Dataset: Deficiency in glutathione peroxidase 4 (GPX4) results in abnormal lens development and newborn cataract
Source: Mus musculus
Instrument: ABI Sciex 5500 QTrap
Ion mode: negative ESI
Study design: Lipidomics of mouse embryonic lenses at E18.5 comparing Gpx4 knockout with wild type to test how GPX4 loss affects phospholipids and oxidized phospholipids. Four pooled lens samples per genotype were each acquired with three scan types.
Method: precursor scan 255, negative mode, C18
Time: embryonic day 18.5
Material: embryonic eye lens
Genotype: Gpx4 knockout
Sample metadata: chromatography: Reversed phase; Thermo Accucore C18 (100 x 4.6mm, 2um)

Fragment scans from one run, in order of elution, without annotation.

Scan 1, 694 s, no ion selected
    359.03=2%
    425.22=2%
    553.71=8%
    650.94=3%
    673.71=12%
    687.15=7%
    714.04=6%
    739.83=4%
    747.99=20%
    762.76=100%
    775.02=8%
    789.87=2%
    839.12=2%
    851.39=5%

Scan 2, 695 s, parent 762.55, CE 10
    229.19=3%
    237.39=1%
    255.23=75%
    283.22=8%
    303.14=1%
    327.22=100%
    434.14=2%
    452.18=59%
    470.81=3%
    524.25=7%
    702.35=9%
    716.41=1%
    762.33=20%
    762.56=3%

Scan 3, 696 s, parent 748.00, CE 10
    153.11=10%
    255.21=24%
    281.25=45%
    282.27=10%
    391.16=24%
    392.17=19%
    420.77=4%
    462.12=5%
    465.16=14%
    483.22=14%
    484.16=3%
    687.44=78%
    688.42=100%
    748.38=76%

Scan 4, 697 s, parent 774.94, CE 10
    255.26=53%
    281.22=82%
    282.23=46%
    283.21=42%
    307.19=19%
    417.21=100%
    463.02=20%
    480.17=25%
    570.91=20%
    591.03=18%
    614.89=22%
    714.48=49%
    715.35=45%
    774.92=18%

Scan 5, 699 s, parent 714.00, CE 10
    172.20=6%
    253.23=100%
    281.27=63%
    298.00=15%
    327.87=9%
    342.99=5%
    450.20=7%
    478.09=13%
    478.24=19%
    489.94=12%
    547.82=10%
    633.91=12%
    673.88=6%
    714.37=55%

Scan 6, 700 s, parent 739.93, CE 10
    255.38=16%
    303.21=73%
    304.20=100%
    305.26=32%
    306.41=51%
    316.30=24%
    416.00=28%
    417.95=20%
    505.90=28%
    599.97=23%
    640.00=29%
    679.84=24%
    687.42=31%
    719.86=21%

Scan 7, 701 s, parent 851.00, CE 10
    444.89=43%
    446.88=47%
    456.92=43%
    458.95=39%
    481.17=54%
    566.84=62%
    586.93=42%
    602.87=46%
    646.90=46%
    666.88=47%
    750.82=43%
    790.93=100%
    810.93=42%
    850.83=35%

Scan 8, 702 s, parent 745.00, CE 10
    281.26=48%
    388.96=27%
    390.92=21%
    520.94=32%
    536.42=92%
    537.39=100%
    540.93=20%
    601.00=27%
    624.91=21%
    644.95=19%
    664.89=21%
    699.36=39%
    704.90=28%
    744.93=49%

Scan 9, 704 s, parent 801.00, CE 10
    281.26=45%
    368.96=54%
    440.93=34%
    487.01=37%
    496.95=34%
    498.90=57%
    536.91=49%
    576.94=100%
    594.88=34%
    616.97=40%
    636.88=58%
    720.86=66%
    740.82=43%
    800.85=60%

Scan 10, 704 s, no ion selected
    323.08=2%
    358.44=2%
    398.74=1%
    533.94=1%
    662.79=2%
    690.01=37%
    716.95=20%
    738.98=9%
    750.83=93%
    762.60=2%
    766.33=8%
    776.86=100%
    788.92=4%
    827.05=12%

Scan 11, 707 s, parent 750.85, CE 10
    227.20=85%
    227.70=2%
    255.24=100%
    255.68=4%
    434.12=5%
    452.19=42%
    480.19=21%
    499.27=2%
    688.53=5%
    690.41=86%
    690.94=3%
    691.42=8%

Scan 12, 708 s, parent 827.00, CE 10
    255.20=9%
    301.22=2%
    303.23=100%
    303.64=5%
    303.79=3%
    304.23=33%
    304.79=5%
    391.10=6%
    396.93=2%
    476.95=8%
    480.22=11%
    481.29=8%
    767.39=19%
    826.82=4%

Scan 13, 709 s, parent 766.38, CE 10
    253.25=4%
    255.22=20%
    259.22=6%
    282.38=3%
    303.24=100%
    303.72=12%
    304.22=47%
    305.23=25%
    435.03=5%
    447.95=4%
    479.20=17%
    480.19=13%
    716.36=8%
    766.44=17%

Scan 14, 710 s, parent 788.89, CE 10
    255.31=56%
    281.26=100%
    418.98=22%
    438.91=42%
    478.20=23%
    544.93=25%
    550.19=31%
    560.88=33%
    564.90=36%
    584.89=28%
    605.00=23%
    624.93=30%
    644.89=40%
    788.99=32%

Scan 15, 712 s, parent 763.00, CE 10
    366.99=35%
    454.95=33%
    498.91=50%
    518.95=38%
    538.94=39%
    554.95=37%
    558.92=43%
    578.92=38%
    598.89=49%
    642.90=33%
    702.85=44%
    722.87=38%
    742.87=51%
    762.85=100%

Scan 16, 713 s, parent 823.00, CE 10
    253.21=22%
    255.22=33%
    370.96=18%
    458.88=10%
    478.17=24%
    506.96=11%
    560.88=13%
    618.93=13%
    716.40=23%
    717.36=100%
    762.85=17%
    802.85=12%
    822.94=32%
    823.33=10%

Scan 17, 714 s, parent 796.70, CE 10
    227.20=17%
    255.20=36%
    376.95=8%
    434.14=8%
    452.19=23%
    480.22=17%
    508.93=8%
    592.88=9%
    676.88=8%
    690.37=100%
    736.87=9%
    756.87=18%
    796.37=12%
    796.86=11%

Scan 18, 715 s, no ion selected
    302.76=2%
    463.78=1%
    662.62=2%
    688.89=33%
    716.43=26%
    738.85=17%
    750.94=38%
    765.13=5%
    776.92=100%
    789.11=3%
    802.90=11%
    826.58=2%

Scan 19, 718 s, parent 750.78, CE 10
    227.18=70%
    227.65=3%
    255.23=74%
    255.61=4%
    434.10=5%
    452.22=43%
    480.29=20%
    524.99=2%
    536.91=6%
    546.86=2%
    586.94=4%
    682.86=3%
    690.38=100%
    730.95=6%

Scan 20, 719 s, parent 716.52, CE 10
    253.21=77%
    254.17=11%
    255.26=100%
    281.31=17%
    282.23=5%
    388.85=15%
    468.86=2%
    478.19=6%
    479.26=2%
    492.90=4%
    716.39=30%

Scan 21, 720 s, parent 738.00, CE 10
    255.23=26%
    303.22=100%
    420.91=9%
    452.11=11%
    452.30=10%
    454.01=16%
    463.83=9%
    551.92=28%
    553.93=21%
    617.90=18%
    629.96=8%
    637.93=17%
    697.89=13%
    738.25=9%

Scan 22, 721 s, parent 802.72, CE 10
    253.22=6%
    255.27=13%
    279.35=6%
    281.21=20%
    307.40=7%
    478.21=12%
    480.20=18%
    488.18=4%
    504.25=9%
    506.21=5%
    514.85=3%
    742.36=100%
    743.06=3%

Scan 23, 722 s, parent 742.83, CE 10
    255.24=23%
    280.23=80%
    281.33=30%
    308.90=100%
    353.02=20%
    433.88=47%
    478.22=53%
    479.22=90%
    502.81=30%
    504.15=30%
    517.00=40%
    545.94=27%
    642.90=50%
    742.84=23%

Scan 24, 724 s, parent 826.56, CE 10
    255.16=4%
    255.35=5%
    303.24=100%
    305.21=7%
    331.19=4%
    409.20=3%
    417.00=3%
    480.19=18%
    515.01=6%
    681.08=2%
    746.87=2%
    766.39=27%
    826.39=5%
    826.80=5%

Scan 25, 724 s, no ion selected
    302.81=6%
    463.53=5%
    517.72=15%
    690.20=23%
    701.36=6%
    715.60=79%
    730.58=4%
    742.82=11%
    750.84=38%
    765.36=14%
    772.57=19%
    776.90=100%
    783.34=4%
    802.95=38%

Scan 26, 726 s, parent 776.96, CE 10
    253.21=53%
    255.22=80%
    423.98=12%
    478.20=48%
    479.21=24%
    480.38=16%
    481.34=12%
    526.90=7%
    572.83=14%
    596.91=7%
    697.04=8%
    716.38=100%
    716.66=62%
    717.37=86%

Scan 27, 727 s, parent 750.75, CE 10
    227.19=44%
    255.24=83%
    303.27=100%
    304.22=92%
    305.21=43%
    331.20=26%
    438.21=39%
    445.28=23%
    452.22=27%
    462.29=44%
    463.20=99%
    690.37=83%
    690.93=29%
    750.40=52%

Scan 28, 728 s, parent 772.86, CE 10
    255.21=34%
    281.25=100%
    282.22=6%
    375.19=59%
    401.20=19%
    444.21=12%
    462.19=59%
    488.15=8%
    490.22=6%
    508.19=62%
    508.80=9%
    534.31=15%
    726.36=22%
    772.87=6%

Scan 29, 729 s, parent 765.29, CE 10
    303.17=10%
    329.24=100%
    330.31=50%
    332.22=25%
    438.26=15%
    450.09=35%
    472.90=45%

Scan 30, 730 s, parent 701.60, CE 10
    253.23=19%
    254.25=15%
    255.23=53%
    281.23=100%
    283.23=10%
    419.25=8%
    437.14=12%
    447.19=7%
    463.24=6%
    464.23=12%
    465.27=14%
    657.54=7%
    701.44=44%
    701.99=3%

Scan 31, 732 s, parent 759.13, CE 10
    339.01=36%
    343.15=36%
    388.96=50%
    450.91=40%
    488.90=36%
    489.93=48%
    504.21=45%
    530.86=38%
    534.94=88%
    551.00=60%
    590.89=40%
    610.93=100%
    758.94=62%
    759.46=86%

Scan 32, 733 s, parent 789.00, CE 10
    281.25=46%
    361.10=87%
    362.12=37%
    363.08=69%
    374.98=45%
    398.91=36%
    454.95=34%
    490.89=49%
    504.95=51%
    514.91=42%
    524.94=32%
    564.96=40%
    788.93=100%
    789.36=78%

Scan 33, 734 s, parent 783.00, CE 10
    307.25=75%
    309.25=72%
    498.88=66%
    515.01=66%
    518.93=63%
    538.97=97%
    558.86=83%
    578.94=88%
    582.95=74%
    618.95=86%
    674.88=67%
    762.91=100%
    782.91=96%
    783.34=67%

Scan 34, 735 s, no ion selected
    509.62=9%
    596.71=57%
    622.75=21%
    659.43=6%
    673.55=11%
    690.63=9%
    699.03=18%
    716.77=100%
    741.46=5%
    751.06=6%
    766.65=23%
    776.41=27%
    802.93=6%
    836.25=5%

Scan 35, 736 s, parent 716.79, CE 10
    255.24=82%
    255.50=10%
    281.25=100%
    387.30=7%
    388.25=6%
    412.96=4%
    413.82=4%
    452.19=12%
    468.93=4%
    478.20=14%
    526.93=12%
    541.77=6%
    716.39=100%
    717.00=5%

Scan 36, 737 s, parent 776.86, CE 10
    255.23=31%
    329.25=12%
    331.25=100%
    331.65=15%
    332.15=10%
    403.20=9%
    444.20=12%
    462.22=34%
    464.23=14%
    464.93=8%
    471.05=10%
    472.85=7%
    480.25=14%
    716.37=27%

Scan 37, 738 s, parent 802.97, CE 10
    255.24=22%
    281.23=64%
    309.25=76%
    311.28=33%
    312.40=27%
    359.21=21%
    571.01=22%
    593.50=53%
    594.48=100%
    598.88=24%
    742.43=50%
    743.38=30%
    756.44=33%
    802.83=44%

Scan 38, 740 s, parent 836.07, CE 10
    299.15=34%
    361.11=100%
    362.10=90%
    363.10=93%
    363.55=41%
    364.08=67%
    465.15=30%
    466.23=25%
    499.92=27%
    507.19=24%
    669.94=23%
    755.87=22%
    760.35=28%
    836.40=28%

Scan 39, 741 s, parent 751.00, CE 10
    255.26=8%
    304.17=12%
    305.21=16%
    313.34=8%
    331.27=100%
    332.29=51%
    403.15=13%
    436.19=26%
    437.21=22%
    463.25=8%
    464.22=12%
    465.25=14%
    710.84=9%
    750.95=10%

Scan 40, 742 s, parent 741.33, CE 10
    305.27=100%
    306.25=66%
    307.02=26%
    348.95=21%
    476.90=18%
    496.94=18%
    556.91=22%
    575.01=21%
    576.94=25%
    580.89=18%
    600.91=19%
    636.98=19%
    660.86=18%
    741.46=72%

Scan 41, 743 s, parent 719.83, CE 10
    256.23=1%
    282.31=2%
    395.35=100%
    719.57=8%
    720.22=12%

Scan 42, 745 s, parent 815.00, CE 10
    249.09=53%
    303.21=81%
    348.11=57%
    361.10=100%
    467.15=68%
    490.89=47%
    492.00=57%
    510.94=64%
    564.98=53%
    566.96=57%
    590.88=55%
    674.82=51%
    814.61=60%
    814.83=96%

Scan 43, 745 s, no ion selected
    509.33=4%
    537.25=1%
    583.52=1%
    673.63=2%
    690.68=17%
    700.61=13%
    716.77=100%
    742.97=2%
    766.77=2%
    776.46=3%
    802.69=3%

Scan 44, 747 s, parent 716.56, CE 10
    253.25=23%
    255.25=72%
    255.77=3%
    281.22=100%
    283.25=3%
    408.91=2%
    434.13=5%
    452.24=26%
    478.20=8%
    480.31=5%
    716.40=75%

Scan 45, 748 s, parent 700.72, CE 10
    253.19=12%
    255.23=20%
    281.24=100%
    281.61=8%
    375.19=2%
    418.20=18%
    436.19=70%
    444.20=5%
    462.21=14%
    462.48=1%
    464.23=11%
    700.40=12%
    700.94=2%

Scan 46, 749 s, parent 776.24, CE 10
    313.32=7%
    328.28=4%
    329.28=6%
    331.25=100%
    331.73=5%
    357.24=6%
    436.23=5%
    444.25=10%
    446.18=4%
    462.20=31%
    464.24=12%
    465.24=5%
    466.25=4%
    776.41=8%

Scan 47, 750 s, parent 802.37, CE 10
    253.21=25%
    279.21=13%
    281.28=17%
    313.30=100%
    357.26=81%
    357.80=11%
    359.27=12%
    444.24=25%
    462.24=57%
    464.23=11%
    504.21=14%
    742.38=56%
    802.37=13%
    802.63=92%

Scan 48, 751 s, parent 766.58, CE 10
    259.29=3%
    283.24=7%
    301.20=2%
    303.23=100%
    305.27=8%
    331.26=5%
    452.26=2%
    462.24=2%
    468.40=1%
    480.21=14%
    766.37=9%

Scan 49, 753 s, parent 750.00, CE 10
    301.21=5%
    303.25=72%
    305.35=5%
    331.25=100%
    375.36=3%
    403.25=6%
    418.17=7%
    436.27=30%
    446.23=14%
    462.02=2%
    463.20=3%
    464.23=80%
    482.14=3%
    750.38=12%

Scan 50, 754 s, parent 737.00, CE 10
    376.98=36%
    414.91=47%
    426.93=36%
    452.91=45%
    468.91=63%
    488.94=76%
    492.89=48%
    512.93=36%
    532.86=39%
    552.97=49%
    636.88=38%
    716.87=62%
    736.89=100%
    737.39=58%

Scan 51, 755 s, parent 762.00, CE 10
    387.26=21%
    405.25=59%
    405.84=3%
    406.25=9%
    432.30=1%
    452.21=1%
    461.84=1%
    513.90=1%
    529.91=1%
    715.47=100%
    715.88=2%
    716.48=55%
    761.65=4%
    762.03=3%

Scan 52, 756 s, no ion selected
    340.41=1%
    674.78=5%
    690.76=14%
    701.06=62%
    716.90=100%
    742.61=1%
    745.75=2%
    750.59=1%
    766.73=2%
    776.97=3%
    836.06=1%

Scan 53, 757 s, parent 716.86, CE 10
    253.28=4%
    255.23=90%
    281.23=100%
    283.29=2%
    388.19=12%
    452.19=31%
    480.30=6%
    716.84=2%

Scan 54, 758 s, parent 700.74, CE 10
    253.24=7%
    255.25=21%
    281.20=100%
    375.09=2%
    375.22=2%
    418.25=14%
    418.74=2%
    436.20=55%
    436.81=6%
    444.21=2%
    462.20=15%
    464.21=2%
    700.39=25%
    700.84=7%

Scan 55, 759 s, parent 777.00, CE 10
    331.24=41%
    332.27=100%
    357.24=56%
    399.02=6%
    462.21=24%
    464.30=62%
    466.39=38%
    467.26=44%
    488.92=12%
    530.95=47%
    535.42=6%
    590.81=24%
    592.86=12%

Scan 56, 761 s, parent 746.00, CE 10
    281.25=100%
    282.25=72%
    283.26=37%
    309.25=19%
    436.26=16%
    462.30=22%
    463.35=38%
    480.27=17%
    481.27=34%
    507.48=52%
    665.85=19%
    700.37=38%
    745.80=17%
    746.40=30%

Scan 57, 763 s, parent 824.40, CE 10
    356.91=48%
    361.15=100%
    660.03=29%

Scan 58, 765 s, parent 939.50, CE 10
    255.25=9%
    375.28=36%
    387.00=9%
    434.93=11%
    462.00=8%
    494.00=9%
    572.92=8%
    615.88=8%
    657.40=14%
    675.38=19%
    683.42=13%
    701.45=8%
    778.92=8%
    939.53=100%

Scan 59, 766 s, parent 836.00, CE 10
    305.19=52%
    361.15=55%
    362.08=100%
    365.98=68%
    461.23=91%
    490.30=50%
    507.25=73%
    541.86=50%
    570.18=57%
    608.02=66%
    611.89=68%
    625.93=59%
    775.94=52%
    835.85=50%

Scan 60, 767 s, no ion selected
    338.33=1%
    359.02=5%
    674.95=10%
    690.79=16%
    701.05=100%
    717.09=81%
    745.22=10%
    750.31=3%
    763.23=1%
    769.09=1%
    778.39=15%
    793.11=2%
    804.77=16%

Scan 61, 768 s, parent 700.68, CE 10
    253.37=3%
    255.22=17%
    281.22=100%
    282.28=4%
    401.26=5%
    418.24=26%
    436.18=64%
    436.38=10%
    436.68=3%
    444.23=5%
    462.30=23%
    464.26=8%
    681.01=3%
    700.41=37%

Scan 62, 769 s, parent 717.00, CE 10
    255.24=58%
    281.25=100%
    282.24=57%
    299.15=14%
    394.80=12%
    452.21=9%
    453.05=12%
    462.97=10%
    472.98=26%
    479.28=12%
    496.85=15%
    548.87=12%
    592.91=11%
    716.98=16%

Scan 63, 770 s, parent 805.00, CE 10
    255.26=100%
    256.27=31%
    281.23=65%
    313.21=29%
    346.93=23%
    359.29=21%
    429.90=27%
    465.14=21%
    480.24=64%
    488.28=20%
    506.29=52%
    744.41=55%
    745.45=73%
    804.77=38%

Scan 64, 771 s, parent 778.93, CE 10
    255.20=59%
    331.25=100%
    331.63=13%
    332.22=7%
    333.26=28%
    333.92=8%
    359.27=16%
    446.23=14%
    463.08=9%
    464.22=57%
    480.21=38%
    574.93=8%
    718.38=35%
    719.42=9%

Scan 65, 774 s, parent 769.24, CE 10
    281.24=12%
    282.21=19%
    305.25=100%
    306.26=77%
    307.25=15%
    308.30=14%
    436.22=15%
    437.28=17%
    524.89=19%
    544.95=13%
    648.87=22%
    668.86=12%
    701.42=24%
    728.89=14%

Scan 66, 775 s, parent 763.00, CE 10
    387.28=10%
    388.18=14%
    405.21=28%
    406.22=22%
    436.02=14%
    450.92=16%
    538.90=11%
    558.85=14%
    598.95=9%
    716.48=100%
    717.48=60%
    722.99=12%
    742.89=10%
    762.83=23%

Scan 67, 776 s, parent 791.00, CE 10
    325.06=61%
    368.96=77%
    386.88=63%
    448.96=67%
    502.92=45%
    520.94=76%
    544.90=65%
    546.93=100%
    566.89=75%
    582.95=47%
    586.90=48%
    670.84=89%
    770.90=67%
    790.96=67%

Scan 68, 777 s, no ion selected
    358.88=3%
    674.93=8%
    690.75=16%
    701.00=85%
    717.52=73%
    744.87=46%
    751.00=3%
    764.54=5%
    769.88=7%
    778.85=95%
    785.73=2%
    794.97=5%
    804.95=100%
    829.21=3%

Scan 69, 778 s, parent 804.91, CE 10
    255.23=31%
    281.21=41%
    340.99=4%
    480.24=27%
    481.29=3%
    496.89=2%
    506.21=24%
    507.20=3%
    744.41=100%
    745.43=31%

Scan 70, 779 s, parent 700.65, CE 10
    196.04=3%
    253.33=6%
    255.25=16%
    281.26=100%
    281.61=9%
    375.22=9%
    400.95=2%
    418.22=16%
    436.20=58%
    436.90=5%
    444.17=3%
    462.24=15%
    464.24=5%
    700.39=20%

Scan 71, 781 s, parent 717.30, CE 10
    254.23=20%
    255.21=49%
    256.21=40%
    281.26=70%
    282.27=100%
    327.02=13%
    344.92=10%
    390.92=11%
    452.15=18%
    453.19=24%
    464.94=12%
    479.19=12%
    532.91=41%
    717.38=78%

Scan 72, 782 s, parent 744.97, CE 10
    255.27=10%
    281.25=100%
    282.23=11%
    282.74=5%
    283.21=36%
    283.55=12%
    284.36=19%
    460.96=15%
    462.17=11%
    462.98=7%
    480.27=37%
    494.00=6%
    551.05=6%
    744.86=7%

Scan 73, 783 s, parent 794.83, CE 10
    255.21=8%
    281.20=14%
    283.33=4%
    331.25=100%
    401.15=7%
    444.16=10%
    462.23=21%
    480.19=10%
    506.24=10%
    561.00=7%
    574.89=12%
    694.81=6%
    726.36=4%
    744.42=6%

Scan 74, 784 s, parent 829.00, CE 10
    255.21=12%
    305.28=100%
    306.24=40%
    367.36=28%
    536.91=14%
    584.89=13%
    604.92=20%
    644.93=13%
    708.86=12%
    768.41=33%
    769.47=32%
    788.89=16%
    808.90=15%
    828.92=37%

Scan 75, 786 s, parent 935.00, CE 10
    374.98=47%
    400.98=49%
    480.92=36%
    551.07=34%
    558.85=51%
    570.94=63%
    584.90=43%
    630.95=50%
    632.89=36%
    650.88=38%
    670.89=100%
    710.86=51%
    814.89=80%
    934.89=36%

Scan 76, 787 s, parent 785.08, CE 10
    337.27=100%
    338.29=40%
    351.09=15%
    360.97=14%
    363.35=20%
    406.99=13%
    460.95=16%
    481.13=18%
    520.99=15%
    560.85=14%
    585.03=16%
    717.39=31%
    764.91=18%
    784.85=40%

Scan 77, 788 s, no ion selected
    358.69=1%
    674.59=3%
    690.66=2%
    701.39=24%
    718.29=36%
    744.83=23%
    750.58=2%
    763.96=1%
    769.03=3%
    778.83=100%
    804.92=63%
    853.56=1%

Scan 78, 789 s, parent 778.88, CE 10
    227.15=1%
    255.21=100%
    255.75=5%
    331.24=10%
    359.25=3%
    406.20=2%
    444.24=1%
    462.16=1%
    464.25=4%
    480.23=52%
    480.88=3%
    481.40=2%
    718.42=91%
    719.37=10%

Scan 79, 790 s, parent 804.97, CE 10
    255.21=70%
    281.24=81%
    281.64=6%
    282.21=8%
    445.01=11%
    480.22=16%
    480.38=46%
    506.21=38%
    744.40=100%
    745.41=47%

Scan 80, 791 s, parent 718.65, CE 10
    227.29=2%
    255.22=100%
    255.64=6%
    256.20=5%
    281.39=10%
    283.33=10%
    364.94=5%
    422.92=13%
    454.92=3%
    462.23=3%
    480.20=16%
    510.91=3%
    594.88=7%
    718.40=15%

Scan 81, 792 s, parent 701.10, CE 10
    255.26=49%
    256.22=31%
    281.24=68%
    282.22=58%
    401.06=13%
    418.23=24%
    419.24=10%
    436.23=45%
    437.20=100%
    463.26=11%
    516.95=18%
    534.88=12%
    680.85=11%
    701.41=25%

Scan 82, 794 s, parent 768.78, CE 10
    255.24=36%
    281.24=20%
    283.20=10%
    303.33=30%
    304.26=13%
    305.28=100%
    305.66=12%
    307.31=39%
    480.22=29%
    544.95=9%
    688.92=14%
    700.44=15%
    718.45=27%
    768.91=15%

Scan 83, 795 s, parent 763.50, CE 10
    227.16=10%
    255.25=9%
    301.15=10%
    406.24=9%
    407.23=12%
    464.25=19%
    465.34=22%
    466.30=14%
    467.24=16%
    492.24=10%
    493.29=28%
    703.40=100%
    717.52=49%
    763.81=18%

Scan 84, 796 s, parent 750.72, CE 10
    255.23=14%
    303.22=98%
    305.28=8%
    317.10=9%
    331.27=100%
    403.21=7%
    436.20=16%
    446.29=21%
    452.16=14%
    464.24=57%
    546.92=10%
    690.35=10%
    750.33=12%
    750.92=6%

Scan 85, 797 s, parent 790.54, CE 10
    255.18=32%
    281.23=85%
    283.27=33%
    327.16=27%
    371.11=23%
    473.02=24%
    480.28=88%
    492.29=40%
    501.25=27%
    730.36=100%
    744.41=22%
    770.77=21%
    790.36=35%
    790.81=34%

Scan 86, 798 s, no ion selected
    674.69=2%
    701.20=16%
    718.35=46%
    744.87=22%
    769.04=3%
    778.93=100%
    795.14=3%
    804.92=75%
    813.00=1%
    824.60=1%
    830.18=1%

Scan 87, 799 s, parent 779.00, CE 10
    255.21=100%
    255.76=5%
    256.24=22%
    331.26=3%
    332.25=3%
    452.95=4%
    462.39=3%
    474.87=3%
    480.23=33%
    481.20=33%
    718.38=31%
    719.39=41%
    720.16=6%
    778.99=4%

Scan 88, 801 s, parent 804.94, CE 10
    255.22=100%
    281.24=58%
    281.73=2%
    480.24=16%
    480.61=5%
    481.12=2%
    481.30=1%
    488.29=3%
    506.23=23%
    744.40=49%
    745.33=8%
    746.10=4%

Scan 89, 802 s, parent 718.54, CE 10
    255.25=100%
    468.90=9%
    480.24=23%
    718.45=32%

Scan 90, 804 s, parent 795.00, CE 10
    306.89=38%
    331.25=79%
    332.39=45%
    354.95=50%
    432.92=43%
    446.93=48%
    464.88=62%
    488.05=43%
    510.98=55%
    530.85=57%
    570.94=90%
    600.95=40%
    610.90=88%
    745.39=100%

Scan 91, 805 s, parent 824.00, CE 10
    255.18=19%
    361.23=3%
    363.65=10%
    427.10=4%
    441.36=4%
    480.22=34%
    600.01=7%
    639.98=11%
    659.89=3%
    703.88=8%
    718.41=100%
    763.86=4%
    783.88=8%
    803.97=6%
